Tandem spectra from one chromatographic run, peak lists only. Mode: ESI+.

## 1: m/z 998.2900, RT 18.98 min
147.0664 (6), 149.0450 (17), 179.1603 (3), 207.0335 (4), 221.0847 (6), 223.0644 (11), 225.0434 (16), 267.0003 (23), 273.3130 (3), 281.0521 (45), 285.0102 (37), 299.0614 (21), 299.1842 (2), 324.9853 (6), 341.0187 (57), 355.0704 (100), 359.0302 (38), 371.1016 (3), 386.7780 (3), 414.9672 (3), 415.0368 (10), 429.0906 (12), 446.1576 (3), 504.0916 (3), 530.5283 (3), 534.1095 (3), 695.0825 (3)

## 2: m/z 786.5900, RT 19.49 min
184.0700 (100), 185.0450 (28), 186.0409 (9), 367.2014 (6), 727.5370 (3), 743.4715 (37), 768.7406 (3), 769.6004 (4)

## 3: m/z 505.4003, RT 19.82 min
225.0434 (3), 271.1045 (2), 274.9513 (3), 281.1943 (3), 283.1457 (5), 311.2587 (2), 318.3760 (4), 319.1174 (4), 356.1232 (3), 361.1690 (4), 364.3697 (5), 371.1559 (4), 372.2175 (3), 375.3724 (3), 377.3553 (4), 380.1788 (2), 385.3380 (4), 417.0894 (3), 420.9933 (8), 423.0813 (5), 431.2038 (6), 431.8327 (2), 437.2511 (3), 443.3752 (3), 445.1953 (10), 446.2091 (6), 447.1716 (5), 456.5151 (3), 463.2184 (3), 464.0683 (3), 469.3569 (5), 470.4154 (4), 477.4655 (3), 487.4332 (20), 488.3934 (16), 497.0178 (100)

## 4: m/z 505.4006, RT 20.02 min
206.1880 (2), 215.0201 (2), 225.2209 (2), 261.1894 (2), 281.0297 (2), 283.0805 (3), 322.8255 (3), 329.3162 (2), 367.0013 (2), 391.3198 (2), 405.6532 (2), 407.1893 (5), 420.1960 (2), 427.2090 (2), 445.1639 (8), 446.3151 (5), 447.3975 (18), 461.3860 (5), 464.2712 (2), 465.3232 (2), 469.5375 (6), 473.2231 (3), 477.1628 (3), 486.7428 (2), 487.4506 (24), 488.3943 (12), 489.3594 (3), 497.0331 (100)

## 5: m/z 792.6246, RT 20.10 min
104.1070 (38), 125.0004 (3), 184.0739 (100), 262.2536 (12), 478.3315 (9), 774.5806 (8)

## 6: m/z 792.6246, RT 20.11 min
184.1415 (13), 262.1682 (6), 478.2940 (15), 612.6749 (14), 630.6681 (5), 651.5303 (32), 663.9656 (6), 733.4957 (8), 734.5909 (26), 756.5659 (5), 757.7364 (2), 762.9402 (4), 774.5870 (100), 775.5581 (2)

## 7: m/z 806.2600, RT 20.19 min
163.0608 (3), 223.0647 (3), 237.0799 (100), 238.0802 (26), 239.0763 (26), 311.0988 (6), 312.0999 (2), 313.0956 (2)

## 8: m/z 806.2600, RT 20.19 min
237.0650 (11), 238.0625 (4), 239.0415 (4), 756.5681 (14), 757.2509 (100)

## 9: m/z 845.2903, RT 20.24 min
478.4686 (28), 479.3544 (21), 480.3514 (14), 504.4163 (65), 505.4363 (27), 506.4126 (11), 549.2991 (4), 562.3524 (5), 563.2349 (4), 578.6567 (3), 579.6403 (3), 588.3352 (26), 589.3275 (9), 601.3806 (3), 673.5920 (4), 704.2860 (6), 717.7259 (5), 760.6232 (100), 770.5350 (3), 774.6945 (60), 782.7321 (10), 783.8694 (6), 784.6182 (55), 785.5466 (52), 786.5176 (9), 787.5396 (3), 799.4984 (6), 809.6511 (9), 815.0327 (14), 815.7982 (12), 827.0427 (5), 827.7024 (12), 828.4778 (4), 833.7515 (3), 836.0574 (3), 836.8596 (4)

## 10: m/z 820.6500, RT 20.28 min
184.0370 (25), 504.2877 (3), 761.5554 (12), 762.5777 (44), 782.5441 (100), 783.5737 (31), 803.7207 (3)

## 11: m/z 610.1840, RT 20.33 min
147.0661 (5), 149.0453 (13), 221.0849 (33), 225.0435 (2), 239.0957 (9), 266.9998 (12), 281.0520 (21), 285.0106 (20), 299.0624 (13), 326.9664 (3), 344.9772 (3), 355.0708 (100), 400.9855 (15), 415.0380 (10), 418.9964 (4), 489.0574 (2)

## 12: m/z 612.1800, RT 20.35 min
221.0461 (4), 281.0171 (3), 283.0536 (3), 355.0730 (56), 356.1165 (39), 357.0595 (100), 371.0853 (3), 373.1648 (6), 579.1058 (10), 595.0997 (7)

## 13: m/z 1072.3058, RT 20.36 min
312.3821 (14), 325.0964 (12), 354.9553 (33), 371.1882 (4), 428.9884 (30), 445.1833 (18), 449.3666 (22), 496.1279 (10), 503.1448 (32), 560.5910 (34), 569.6378 (9), 577.6191 (33), 727.7004 (12), 764.1838 (4), 782.7765 (5), 783.7114 (100), 794.1187 (15), 807.1906 (16), 808.5916 (18), 815.5997 (10), 816.5550 (52), 838.5051 (10), 841.8480 (35), 923.9927 (6), 940.7493 (11), 945.1006 (25), 987.7016 (12), 1012.3825 (11), 1013.7994 (19), 1021.0873 (9), 1032.9374 (15), 1034.9584 (19), 1036.6523 (49), 1037.4254 (21), 1053.0835 (9)

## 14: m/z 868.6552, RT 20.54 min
121.9916 (20), 126.9073 (20), 146.9821 (96), 184.0725 (25), 187.9514 (24), 298.8225 (23), 343.1976 (31), 356.8630 (22), 504.3420 (66), 506.3583 (35), 526.3298 (100), 600.5125 (46), 625.5217 (43), 659.2537 (25), 724.4948 (49), 749.8991 (26)

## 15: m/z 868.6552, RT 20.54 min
504.4234 (8), 506.4607 (3), 526.3834 (10), 586.3361 (3), 685.4842 (2), 783.6721 (24), 808.5836 (31), 809.4784 (18), 810.6358 (100), 832.6126 (6), 851.6071 (4), 868.6431 (77)

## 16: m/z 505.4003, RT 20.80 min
101.0577 (48), 132.0263 (35), 134.8214 (42), 139.1739 (44), 163.0167 (64), 219.9658 (41), 221.1427 (46), 264.9332 (43), 265.1417 (39), 343.6913 (56), 387.8228 (40), 441.5160 (51), 447.2851 (100), 449.1942 (42)

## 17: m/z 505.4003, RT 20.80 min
211.2019 (4), 255.2795 (3), 257.2982 (2), 265.2567 (4), 269.0683 (4), 281.1716 (3), 293.2071 (3), 299.0071 (3), 303.2813 (2), 307.1230 (3), 311.3107 (3), 329.3715 (3), 345.0855 (2), 360.9706 (3), 364.3763 (4), 373.3164 (3), 375.3179 (6), 395.3528 (3), 401.3238 (4), 417.3802 (6), 421.1803 (3), 423.0563 (5), 445.2937 (10), 446.2788 (5), 447.2745 (35), 449.3364 (10), 461.1952 (5), 470.4468 (5), 475.2726 (6), 477.4203 (3), 487.4539 (26), 488.3489 (21), 496.9925 (100), 497.8118 (8), 499.0330 (3), 502.4848 (2)

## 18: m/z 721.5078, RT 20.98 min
169.0070 (10), 183.9483 (98), 185.0605 (8), 242.1145 (8), 283.2975 (12), 310.9435 (11), 393.2600 (11), 404.3016 (6), 423.1420 (17), 432.6706 (11), 469.2787 (10), 479.2422 (15), 481.5229 (33), 506.8198 (5), 518.5739 (11), 552.3165 (10), 579.2116 (18), 596.5537 (27), 597.5284 (29), 606.3147 (10), 617.2105 (7), 655.8054 (18), 657.9227 (7), 661.4469 (25), 662.8394 (6), 663.6551 (100), 665.2443 (12), 679.2728 (12), 683.4725 (6), 694.1011 (10), 703.6111 (60)

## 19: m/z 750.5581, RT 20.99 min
125.0000 (3), 184.0739 (100), 185.0775 (22), 186.0782 (7)

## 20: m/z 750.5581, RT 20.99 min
184.0609 (100), 185.0429 (19), 186.1107 (5), 364.2875 (4), 390.1544 (2), 609.5203 (2), 625.5687 (11), 626.5532 (7), 663.4836 (18), 664.8743 (3), 690.0933 (2), 690.9726 (2), 707.6602 (3), 732.3782 (6), 733.3903 (2)

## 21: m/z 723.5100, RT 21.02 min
309.3016 (3), 593.5362 (2), 598.8887 (4), 599.6221 (16), 608.5024 (4), 663.4151 (60), 664.4760 (100), 665.1279 (5), 705.4488 (33), 706.5476 (28), 723.5148 (34)

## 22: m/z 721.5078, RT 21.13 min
184.1441 (100), 185.0694 (11), 283.2214 (27), 291.2993 (2), 312.1032 (5), 319.1363 (6), 353.2880 (8), 381.3695 (3), 382.3568 (5), 426.4313 (7), 466.3511 (4), 469.0377 (15), 479.3648 (4), 501.1215 (4), 545.0937 (14), 561.6835 (8), 617.5482 (13), 623.7031 (17), 653.4426 (9), 661.1962 (3), 662.3283 (10), 663.4579 (14), 678.5753 (7), 685.6388 (6), 704.6408 (16)

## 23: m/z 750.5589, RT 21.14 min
125.0005 (3), 146.9813 (3), 183.8570 (2), 184.0737 (100), 185.0774 (22), 186.0775 (6), 277.3031 (3), 339.2814 (2), 426.1171 (2), 495.2372 (2), 527.0804 (3), 618.1650 (2), 638.3952 (2), 669.9387 (2)

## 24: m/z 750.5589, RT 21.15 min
184.0351 (100), 184.9999 (20), 361.3692 (6), 404.2066 (4), 406.2690 (5), 461.4393 (5), 470.7427 (6), 494.3802 (4), 495.5828 (4), 517.9825 (4), 531.2025 (4), 537.2256 (6), 607.7033 (10), 608.6310 (9), 609.6896 (57), 625.6893 (35), 626.6464 (18), 652.5755 (4), 663.6459 (21), 665.4061 (7), 676.3221 (5), 686.8374 (5), 687.6841 (4), 689.9428 (5), 690.6707 (9), 691.6088 (48), 692.6163 (13), 706.5510 (18), 707.7490 (58), 709.6140 (6), 714.8011 (8), 715.7311 (10), 732.5065 (35), 733.6919 (21), 741.3730 (7), 742.1143 (6)

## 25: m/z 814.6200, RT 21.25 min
184.0207 (100), 185.0423 (27), 186.0381 (9), 755.4420 (5), 771.4449 (4), 796.6148 (2), 814.6145 (36)

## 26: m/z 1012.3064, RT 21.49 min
122.8775 (4), 147.0659 (7), 149.0452 (17), 221.0846 (10), 223.0642 (12), 225.0440 (11), 232.1423 (4), 237.0800 (61), 266.9994 (25), 275.2391 (3), 281.0522 (42), 285.0108 (36), 299.0623 (27), 341.0182 (51), 355.0706 (100), 359.0300 (35), 386.1746 (3), 415.0377 (7), 419.0260 (4), 422.7779 (3), 429.0915 (6), 444.1739 (3), 504.8327 (3), 588.9468 (4)

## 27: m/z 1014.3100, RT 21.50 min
266.9728 (2), 280.9423 (10), 281.9869 (5), 282.9859 (4), 299.0262 (3), 340.9760 (5), 342.0274 (3), 343.0449 (3), 355.1251 (23), 356.0488 (13), 357.0273 (11), 371.0545 (8), 372.0857 (3), 373.0989 (4), 429.0383 (33), 430.0850 (19), 431.0770 (21), 445.1851 (5), 446.1262 (3), 447.0939 (7), 503.0314 (25), 504.1432 (19), 505.0883 (25), 521.1558 (3), 578.4953 (3), 652.9800 (3), 726.3342 (2), 727.2150 (4), 743.1960 (3), 948.6082 (2), 949.3253 (3), 963.3402 (5), 964.3971 (25), 965.2922 (100), 977.9518 (2), 979.2276 (29)

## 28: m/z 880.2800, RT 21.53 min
163.0610 (4), 207.0692 (3), 223.0646 (4), 237.0801 (100), 238.0807 (26), 239.0766 (23), 311.0987 (5), 312.0999 (3), 313.0966 (2)

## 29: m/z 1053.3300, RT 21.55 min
357.3458 (9), 667.4200 (9), 691.8297 (13), 771.6222 (13), 794.7159 (16), 798.5715 (12), 818.7264 (44), 819.8785 (10), 821.6929 (14), 822.7037 (14), 891.6735 (9), 903.5620 (13), 911.2588 (10), 937.6478 (19), 952.6027 (11), 967.6732 (23), 968.5806 (63), 971.3306 (9), 979.0759 (29), 992.9178 (33), 994.1656 (48), 995.3021 (11), 995.9288 (9), 997.6083 (12), 1009.6072 (12), 1015.7983 (11), 1017.4727 (17), 1020.7559 (10), 1023.7103 (9), 1024.7908 (9), 1026.2639 (18), 1034.2463 (12), 1035.2914 (28), 1035.9518 (100), 1036.9392 (42), 1042.4711 (11)

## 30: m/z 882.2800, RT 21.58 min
163.0608 (7), 223.0644 (3), 225.0604 (2), 237.0801 (100), 238.0805 (45), 239.0768 (58), 240.0777 (12), 241.0726 (3), 311.0990 (4), 312.1001 (3), 313.0957 (4)

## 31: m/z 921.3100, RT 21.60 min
211.0048 (7), 371.2830 (6), 403.3052 (11), 471.3608 (10), 492.5507 (28), 506.5284 (7), 571.4960 (6), 595.4211 (10), 613.6068 (7), 635.4067 (6), 646.4836 (7), 653.3220 (9), 683.3849 (10), 697.5234 (12), 750.3312 (7), 771.7479 (6), 800.7959 (6), 801.9407 (30), 805.6590 (19), 818.6135 (6), 821.2760 (11), 823.1652 (14), 835.8375 (18), 836.8090 (42), 838.6331 (12), 846.1074 (6), 852.9615 (6), 860.7593 (99), 861.7038 (100), 862.8405 (59), 863.7708 (6), 882.8495 (8), 885.7666 (7), 899.6514 (7), 903.5557 (46), 904.7769 (17)

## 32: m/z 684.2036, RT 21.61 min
147.0662 (9), 149.0453 (25), 167.0558 (2), 207.0331 (9), 221.0850 (45), 223.0642 (7), 225.0436 (23), 239.0958 (11), 266.9997 (9), 281.0521 (17), 285.0107 (15), 295.1047 (3), 299.0628 (10), 324.9880 (2), 341.0189 (100), 355.0710 (62), 359.0298 (59), 400.9858 (16), 415.0380 (2), 418.9969 (4), 429.0901 (38), 475.0050 (7), 489.0562 (3)

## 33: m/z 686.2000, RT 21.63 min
147.0660 (18), 149.0452 (48), 151.0421 (8), 207.0327 (16), 221.0849 (61), 222.0857 (15), 223.0801 (19), 225.0435 (35), 226.0439 (8), 227.0394 (10), 239.0965 (18), 266.9998 (13), 268.9966 (6), 281.0522 (21), 283.0491 (10), 285.0108 (17), 286.0106 (6), 287.0077 (9), 299.0630 (12), 301.0597 (7), 341.0188 (94), 342.0192 (51), 343.0167 (100), 355.0709 (53), 356.0714 (34), 357.0688 (61), 359.0294 (56), 360.0305 (33), 361.0271 (64), 400.9863 (9), 401.9880 (7), 402.9837 (20), 429.0900 (19), 430.0897 (16), 431.0884 (43), 477.0023 (10)

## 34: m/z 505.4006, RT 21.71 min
139.1861 (4), 209.1919 (4), 237.2363 (3), 279.3426 (4), 282.1514 (3), 287.2338 (3), 303.2753 (3), 307.1501 (3), 354.0742 (4), 370.9481 (7), 373.2231 (2), 375.2600 (6), 379.4307 (3), 385.3106 (4), 389.2115 (6), 393.0329 (3), 404.1372 (3), 417.2827 (3), 421.1406 (10), 431.2802 (4), 443.3877 (6), 445.3361 (12), 446.0861 (8), 447.2926 (29), 448.1946 (5), 449.4498 (4), 462.3330 (3), 469.9479 (6), 473.3851 (3), 474.9831 (3), 487.4537 (52), 488.3364 (22), 496.8854 (100), 497.4947 (31), 499.2373 (10), 505.3976 (100)

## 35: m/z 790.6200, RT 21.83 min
184.0536 (100), 185.0287 (25), 186.0528 (9), 747.5290 (5)

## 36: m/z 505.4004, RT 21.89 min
109.1017 (24), 133.0849 (16), 163.0153 (37), 197.8589 (20), 231.1741 (15), 250.8748 (15), 261.1286 (14), 427.7444 (17), 446.2746 (61), 447.2874 (100), 465.1168 (20), 475.2407 (17), 476.0871 (17)

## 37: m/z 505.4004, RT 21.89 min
137.1379 (2), 141.0771 (3), 235.1575 (2), 267.2175 (3), 291.2892 (2), 305.2867 (2), 309.1747 (3), 311.6690 (2), 357.1642 (3), 375.3619 (3), 392.9763 (5), 404.1123 (2), 406.1635 (3), 407.4999 (3), 412.3766 (2), 428.5049 (3), 438.6632 (3), 445.3010 (17), 446.3673 (11), 447.3403 (72), 449.3764 (2), 454.4293 (3), 462.2178 (3), 469.4402 (3), 470.3129 (5), 475.4977 (4), 484.0265 (3), 487.3673 (28), 488.2328 (27), 491.8433 (2), 497.0031 (100), 499.8635 (8)

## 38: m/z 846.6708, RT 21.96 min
184.1509 (4), 283.3310 (6), 309.2234 (2), 483.4201 (2), 504.3976 (28), 506.5551 (5), 575.7023 (2), 591.1161 (3), 661.7652 (7), 663.6748 (3), 684.8390 (3), 705.7375 (14), 774.7502 (2), 785.7471 (3), 786.6746 (8), 787.6711 (29), 788.6934 (100), 803.4510 (2), 805.1830 (5), 807.9355 (4), 810.6289 (23), 811.6953 (4), 817.0955 (5), 828.0157 (5), 828.7359 (8), 829.7809 (5), 834.3896 (2)

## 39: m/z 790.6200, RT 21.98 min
184.0656 (100), 185.0725 (26), 186.0814 (11), 790.6258 (4)

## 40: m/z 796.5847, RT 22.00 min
91.0542 (3), 93.0698 (2), 95.0855 (6), 97.1012 (2), 105.0700 (3), 109.1014 (5), 119.0857 (5), 123.1172 (3), 125.0003 (2), 131.0860 (2), 133.1015 (4), 147.1166 (2), 184.0738 (60), 203.1802 (5), 267.2685 (3), 341.3060 (5), 358.3116 (5), 389.3059 (2), 655.5677 (82), 796.5747 (100)

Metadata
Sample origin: Homo sapiens
Acquired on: LTQ Velos ETD
Sample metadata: clinical group: reference population (no known metabolic disease); material: cerebrospinal fluid; method: lipidomics LC-MS/MS positive mode
Title: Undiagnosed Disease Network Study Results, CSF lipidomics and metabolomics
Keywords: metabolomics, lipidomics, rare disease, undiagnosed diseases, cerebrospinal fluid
